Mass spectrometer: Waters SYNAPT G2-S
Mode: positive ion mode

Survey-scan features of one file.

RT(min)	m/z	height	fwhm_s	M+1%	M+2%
0.22	182.956	5.8e2	9	-	-
0.27	111.962	6.5e2	13	-	-
0.43	126.965	7.4e2	31	-	-
0.55	284.294	7.7e2	7	-	-
0.55	102.007	5.8e2	18	-	-
1.05	230.887	6.3e2	21	-	-
1.05	214.914	6.3e2	19	-	-
1.05	193.925	6.1e2	23	-	-
1.10	127.973	5.5e2	19	-	-
1.23	162.107	6.9e5	9	7	1
1.23	103.032	3.3e4	9	5	-
1.23	102.084	7.7e3	7	8	-
1.23	345.202	6.9e3	11	-	-
1.23	60.074	5.6e3	9	-	-
1.23	184.090	5.2e3	12	-	-
1.23	85.021	5.0e3	9	-	-
1.23	200.064	9.3e2	11	-	-
1.31	131.923	2.3e3	8	-	-
1.67	200.142	6.1e2	23	-	-
1.86	170.972	5.3e2	9	-	-
2.05	191.138	1.1e3	16	-	-
2.07	102.006	5.3e2	8	-	-
2.23	191.937	7.3e2	9	-	-
2.44	284.237	5.3e2	19	-	-
2.61	200.141	7.1e2	11	-	-
2.62	171.144	5.6e2	39	-	-
2.83	191.138	7.8e2	16	-	-
2.90	192.155	5.9e2	8	-	-
3.09	104.001	5.4e2	10	-	-
3.32	134.936	5.5e2	21	-	-
3.41	284.294	8.4e2	6	-	-
3.74	170.972	8.5e2	9	-	-
3.81	191.935	6.8e2	13	-	-
3.89	192.155	5.4e2	16	-	-
4.00	156.036	6.2e2	5	-	-
4.09	194.113	7.3e2	18	-	-
4.54	173.073	8.2e2	11	-	-
4.56	284.293	7.6e2	9	-	-
4.61	139.982	6.7e2	9	-	-
4.83	284.236	6.4e2	10	-	-
4.83	214.914	5.8e2	4	-	-
4.87	173.074	5.8e2	13	15	-
4.99	217.101	3.2e3	22	-	-
5.16	156.037	5.3e2	6	-	-
5.18	485.367	6.1e2	3	-	-
5.26	219.051	1.0e3	33	-	-
5.27	284.292	5.6e2	6	-	-
5.34	157.077	1.8e3	23	-	-
5.38	139.981	6.2e2	9	-	-
5.41	239.146	5.7e2	8	-	-
5.41	230.886	5.5e2	10	-	-
5.47	261.129	1.8e3	9	18	-
5.53	195.908	5.9e2	2	-	-
5.56	284.294	9.9e2	6	-	-
5.56	214.914	5.4e2	3	-	-
5.69	173.073	5.9e2	10	-	-
5.80	72.930	8.6e2	81	-	-
5.81	144.074	6.0e2	7	-	-
5.83	191.138	1.0e3	12	-	-
5.87	305.158	9.0e2	6	14	-
6.12	182.957	6.6e2	3	-	-
6.12	183.107	6.4e2	7	-	-
6.14	194.113	6.1e2	13	-	-
6.17	284.236	6.3e2	8	25	-
6.19	349.185	1.5e3	4	-	-
6.19	231.117	6.4e2	8	-	-
6.20	104.002	6.8e2	8	-	-
6.21	327.204	8.7e2	6	-	-
6.34	218.171	1.7e3	4	22	-
6.34	231.119	5.6e2	18	-	-
6.42	213.106	2.4e3	11	17	-
6.46	171.094	5.7e2	13	-	-
6.50	371.231	1.4e3	5	-	-
6.50	393.215	7.9e2	8	-	-
6.50	388.262	5.7e2	7	-	-
6.53	174.180	7.1e2	5	-	-
6.55	173.074	6.6e2	20	-	-
6.57	191.138	9.4e2	40	-	-
6.64	215.122	1.6e4	14	9	-
6.64	277.095	1.1e3	13	-	-
6.74	432.288	1.8e3	5	17	-
6.76	437.242	1.3e3	5	-	-
6.76	415.260	1.2e3	5	-	-
6.76	453.215	5.9e2	5	-	-
6.95	214.914	6.1e2	27	-	-
6.97	476.317	2.0e3	4	21	-
6.97	481.275	9.4e2	4	35	-
6.97	459.289	8.2e2	5	40	-
6.97	301.075	7.7e2	13	-	-
6.97	497.247	6.5e2	4	-	-
6.98	200.141	5.8e2	42	-	-
7.12	525.301	9.6e2	5	-	-
7.14	520.346	1.4e3	6	30	-
7.15	520.340	1.0e3	6	-	-
7.17	190.928	6.0e2	4	-	-
7.17	259.151	5.9e2	10	-	-
7.25	564.372	1.2e3	8	-	-
7.25	569.331	5.3e2	4	-	-
7.29	102.006	6.5e2	9	-	-
7.35	608.402	8.4e2	4	-	-
7.44	190.928	6.3e2	5	-	-
7.45	652.432	6.2e2	4	-	-
7.45	194.113	5.8e2	13	-	-
7.47	100.950	5.5e2	13	-	-
7.48	188.161	6.1e2	5	-	-
7.49	214.914	5.6e2	6	-	-
7.59	182.185	8.8e3	6	12	-
7.62	271.150	5.5e3	8	21	-
7.62	287.146	9.5e2	11	-	-
7.64	335.140	9.8e2	11	-	-
7.66	273.166	3.5e4	10	13	2
7.66	284.237	1.1e3	20	-	-
7.66	104.001	7.1e2	11	-	-
7.66	251.182	6.1e2	11	-	-
7.70	289.141	1.2e3	14	26	-
7.75	239.086	1.8e4	9	9	-
7.75	217.103	6.8e3	11	13	-
7.75	173.076	5.1e3	9	11	-
7.75	155.065	2.7e3	9	-	-
7.75	111.037	1.3e3	11	-	-
7.75	130.960	7.4e2	19	-	-
7.75	291.112	5.6e2	15	-	-
7.78	255.061	5.4e2	13	-	-
7.82	229.138	8.9e3	15	11	-
7.82	243.118	8.9e2	11	-	-
7.91	104.063	6.2e2	22	-	-
8.01	139.982	1.2e3	55	-	-
8.01	102.007	5.3e2	11	-	-
8.04	185.110	4.6e3	6	10	-
8.10	257.134	1.2e4	10	9	-
8.12	236.165	1.9e3	26	-	-
8.12	192.155	6.8e2	54	-	-
8.12	213.107	6.2e2	10	-	-
8.12	237.167	5.9e2	15	-	-
8.14	241.065	5.4e2	9	-	-
8.23	177.123	1.7e3	8	-	-
8.23	309.227	9.4e2	11	-	-
8.25	331.211	8.2e3	7	21	-
8.25	255.119	2.8e3	7	-	-
8.28	179.101	8.1e2	7	-	-
8.34	329.195	1.8e3	7	-	-
8.38	171.144	1.1e3	16	-	-
8.38	125.979	6.5e2	55	-	-
8.40	233.076	1.6e4	9	10	-
8.40	161.090	2.1e3	7	-	-
8.40	105.027	1.6e3	7	-	-
8.43	149.054	5.8e3	9	8	-
8.46	233.075	7.0e3	17	23	-
8.46	271.151	5.5e2	12	-	-
8.52	211.059	5.5e2	9	-	-
8.54	277.104	1.7e3	6	-	-
8.54	213.106	1.3e3	15	15	-
8.59	301.163	1.2e3	9	-	-
8.59	137.958	5.9e2	25	-	-
8.61	232.987	5.3e3	7	-	-
8.61	234.984	3.2e3	10	-	-
8.61	170.992	1.9e3	12	-	-
8.61	108.998	6.9e2	10	-	-
8.61	115.956	5.5e2	10	-	-
8.67	173.075	9.2e2	42	-	-
8.67	235.043	5.7e2	35	-	-
8.71	367.270	6.3e2	15	-	-
8.71	118.020	5.7e2	10	-	-
8.75	389.255	1.3e3	8	-	-
8.75	157.078	5.7e2	25	-	-
8.80	315.179	9.7e3	9	13	-
8.80	331.153	8.9e2	6	-	-
8.80	130.960	7.1e2	7	-	-
8.80	281.050	5.9e2	18	-	-
8.83	137.036	6.5e3	27	-	-
8.83	76.998	1.1e3	25	-	-
8.83	178.063	8.3e2	26	-	-
8.85	252.024	8.1e2	25	-	-
8.90	138.037	1.2e3	7	-	-
8.90	100.950	1.1e3	58	-	-
8.90	151.051	6.1e2	22	-	-
8.90	127.026	6.0e2	15	-	-
8.90	174.008	6.0e2	20	-	-
8.94	118.024	7.7e2	12	-	-
9.01	313.163	2.7e3	9	-	-
9.01	308.209	5.9e2	6	-	-
9.05	266.171	9.7e2	4	-	-
9.06	226.177	1.9e3	5	11	-
9.06	97.962	1.3e3	76	-	-
9.06	208.166	7.6e2	4	-	-
9.08	230.886	5.5e2	9	-	-
9.09	487.204	6.0e2	5	-	-
9.12	96.954	4.2e3	291	-	-
9.15	194.114	5.3e2	21	-	-
9.17	137.981	2.1e3	211	-	-
9.17	225.107	6.6e2	7	-	-
9.22	270.962	4.6e3	6	-	-
9.22	268.965	4.4e3	7	-	-
9.22	272.959	1.4e3	6	-	-
9.22	206.970	1.3e3	5	-	-
9.22	142.960	6.2e2	8	-	-
9.22	292.945	5.9e2	8	-	-
9.22	301.200	5.3e2	7	-	-
9.22	170.992	5.3e2	5	-	-
9.24	299.110	1.9e3	8	-	-
